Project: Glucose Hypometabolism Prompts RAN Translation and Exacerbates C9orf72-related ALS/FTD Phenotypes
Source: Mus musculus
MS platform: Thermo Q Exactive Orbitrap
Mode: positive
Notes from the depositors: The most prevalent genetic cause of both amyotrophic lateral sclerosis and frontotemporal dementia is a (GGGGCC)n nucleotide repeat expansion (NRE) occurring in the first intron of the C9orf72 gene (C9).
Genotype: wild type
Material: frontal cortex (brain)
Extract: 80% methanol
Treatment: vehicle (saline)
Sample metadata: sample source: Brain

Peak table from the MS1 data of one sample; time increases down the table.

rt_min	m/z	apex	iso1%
11.18	220.081	6.6e4	-
11.18	345.104	3.8e4	-
11.20	282.117	1.5e5	-
11.20	128.107	1.2e5	-
11.20	249.107	1.2e5	-
11.20	319.148	4.3e4	-
11.22	144.138	8.0e4	-
11.22	142.086	5.7e4	-
11.22	112.075	3.5e4	-
11.24	170.042	3.4e5	-
11.24	226.037	1.8e5	-
11.24	317.081	1.0e5	-
11.24	298.955	1.0e5	-
11.24	394.148	1.0e5	-
11.24	80.049	9.9e4	-
11.24	146.081	9.0e4	-
11.26	85.028	1.5e5	-
11.26	232.081	1.1e5	-
11.26	75.031	7.1e4	-
11.26	103.062	5.1e4	-
11.28	90.091	1.4e5	-
11.28	479.129	1.2e5	-
11.28	219.994	9.5e4	-
11.28	84.041	7.7e4	-
11.28	317.094	4.9e4	-
11.28	480.112	4.5e4	-
11.30	125.071	3.6e5	-
11.30	148.076	2.3e5	-
11.30	148.014	2.0e5	-
11.30	652.226	1.2e5	-
11.30	333.059	1.1e5	-
11.30	508.109	1.0e5	-
11.30	354.059	8.1e4	-
11.32	192.023	3.8e5	-
11.32	148.107	2.5e5	-
11.32	130.056	1.6e5	-
11.32	347.227	1.4e5	-
11.32	383.037	1.2e5	-
11.32	451.165	1.1e5	-
11.32	136.075	9.9e4	-
11.32	132.056	6.4e4	-
11.32	293.083	4.2e4	-
11.34	511.095	3.0e5	-
11.34	279.154	2.9e5	-
11.34	306.128	9.0e4	-
11.36	204.086	3.1e5	-
11.36	304.113	2.9e5	-
11.36	326.094	1.2e5	-
11.36	110.071	1.2e5	-
11.36	345.082	1.1e5	-
11.36	202.122	1.1e5	-
11.36	98.060	9.0e4	-
11.36	177.039	6.8e4	-
11.36	115.063	6.5e4	-
11.36	361.057	6.2e4	-
11.36	262.150	6.2e4	-
11.36	460.191	5.6e4	-
11.36	130.060	4.4e4	-
11.38	359.147	3.3e5	17
11.38	185.091	1.7e5	-
11.38	166.086	1.2e5	-
11.38	163.053	1.0e5	-
11.38	89.059	9.3e4	-
11.38	155.081	8.5e4	-
11.38	76.075	7.8e4	-
11.38	291.154	7.2e4	-
11.38	134.081	6.6e4	-
11.38	184.057	6.2e4	-
11.38	245.059	5.9e4	-
11.38	351.138	5.8e4	-
11.38	251.068	5.7e4	-
11.38	153.065	5.1e4	-
11.38	227.060	5.0e4	-
11.38	102.066	5.0e4	-
11.38	235.080	2.4e4	-
11.38	274.102	2.3e4	-
11.40	177.032	9.5e4	-
11.40	186.123	8.0e4	-
11.40	349.116	7.1e4	-
11.40	173.091	7.0e4	-
11.40	156.138	5.8e4	-
11.40	380.970	4.7e4	-
11.42	768.119	3.3e5	35
11.42	232.139	3.3e5	-
11.42	522.201	1.9e5	19
11.42	134.038	1.7e5	-
11.42	527.156	1.4e5	-
11.42	308.075	1.1e5	-
11.42	134.036	7.6e4	-
11.42	133.060	6.9e4	-
11.42	308.065	6.5e4	-
11.42	247.047	6.1e4	-
11.42	82.048	6.1e4	-
11.42	431.071	6.1e4	-
11.42	176.102	5.4e4	-
11.42	387.069	4.7e4	-
11.42	126.102	3.8e4	-
11.42	264.046	2.5e4	-
11.44	178.008	2.0e5	-
11.44	318.201	1.8e5	-
11.44	273.118	1.6e5	-
11.44	345.139	9.7e4	-
11.44	206.047	9.7e4	-
11.44	426.046	6.3e4	-
11.44	790.100	5.9e4	-
11.44	145.985	5.7e4	-
11.44	452.153	5.3e4	-
11.44	150.112	5.2e4	-
11.44	292.113	4.4e4	-
11.44	291.129	4.1e4	-
11.44	263.053	2.2e4	-
11.44	297.107	2.1e4	-
11.46	281.097	1.2e5	-
11.46	184.064	9.3e4	-
11.46	114.127	8.2e4	-
11.46	194.102	7.0e4	-
11.46	207.158	5.1e4	-
11.46	291.063	2.3e4	-
11.48	131.162	1.5e5	-
11.48	323.100	1.5e5	-
11.48	204.133	1.2e5	-
11.48	115.050	1.1e5	-
11.48	133.073	8.1e4	-
11.48	638.210	7.9e4	-
11.48	139.086	7.8e4	-
11.48	247.128	5.9e4	-
11.48	218.113	5.3e4	-
11.48	140.070	4.7e4	-
11.48	355.156	2.5e4	-
11.48	212.958	2.5e4	-
11.48	130.161	2.1e4	-
11.50	194.084	3.3e5	12
11.50	285.118	2.6e5	15
11.50	111.055	2.0e5	-
11.50	275.134	1.2e5	-
11.50	214.098	1.1e5	-
11.50	267.081	9.6e4	-
11.50	444.235	9.3e4	-
11.50	314.073	9.2e4	-
11.50	156.026	7.8e4	-
11.50	198.096	7.4e4	-
11.50	201.086	6.0e4	-
11.50	308.113	5.9e4	-
11.50	94.052	5.4e4	-
11.50	318.128	4.7e4	-
11.50	323.029	4.5e4	-
11.50	200.022	2.3e4	-
11.52	135.041	2.7e5	-
11.52	306.074	2.5e5	-
11.52	277.115	1.7e5	-
11.52	288.118	1.4e5	-
11.52	259.091	9.2e4	-
11.52	154.086	7.0e4	-
11.52	186.033	6.6e4	-
11.52	328.123	5.7e4	-
11.52	306.940	4.8e4	-
11.52	268.955	4.6e4	-
11.52	487.205	4.5e4	-
11.52	208.081	4.5e4	-
11.52	332.155	3.7e4	-
11.54	234.146	2.9e5	-
11.54	139.050	6.2e4	-
11.54	173.128	5.0e4	-
11.54	184.089	4.7e4	-
11.54	142.049	4.3e4	-
11.54	254.044	3.6e4	-
11.54	322.069	3.6e4	-
11.54	76.021	3.3e4	-
11.56	297.033	3.1e5	7
11.56	422.104	2.5e5	-
11.56	233.158	1.5e5	-
11.56	308.104	1.2e5	-
11.56	242.062	1.1e5	-
11.56	233.164	7.9e4	-
11.56	212.104	7.5e4	-
11.56	234.096	6.4e4	-
11.56	150.054	6.1e4	-
11.56	190.976	5.8e4	-
11.56	440.131	5.3e4	-
11.56	174.076	4.9e4	-
11.56	136.096	4.4e4	-
11.56	308.118	3.2e4	-
11.56	333.139	2.1e4	-
11.58	148.079	2.7e5	17
11.58	241.030	2.3e5	-
11.58	203.052	1.6e5	-
11.58	244.078	1.3e5	-
11.58	276.154	1.3e5	-
11.58	112.999	1.2e5	-
11.58	151.086	1.0e5	-
11.58	154.026	5.9e4	-
11.58	176.091	5.7e4	-
11.58	520.180	5.6e4	-
11.58	366.113	5.3e4	-
11.58	442.183	4.1e4	-
11.58	170.117	3.2e4	-
11.60	233.076	2.6e5	-
11.60	255.057	1.9e5	-
11.60	247.139	1.1e5	-
11.60	438.052	9.2e4	-
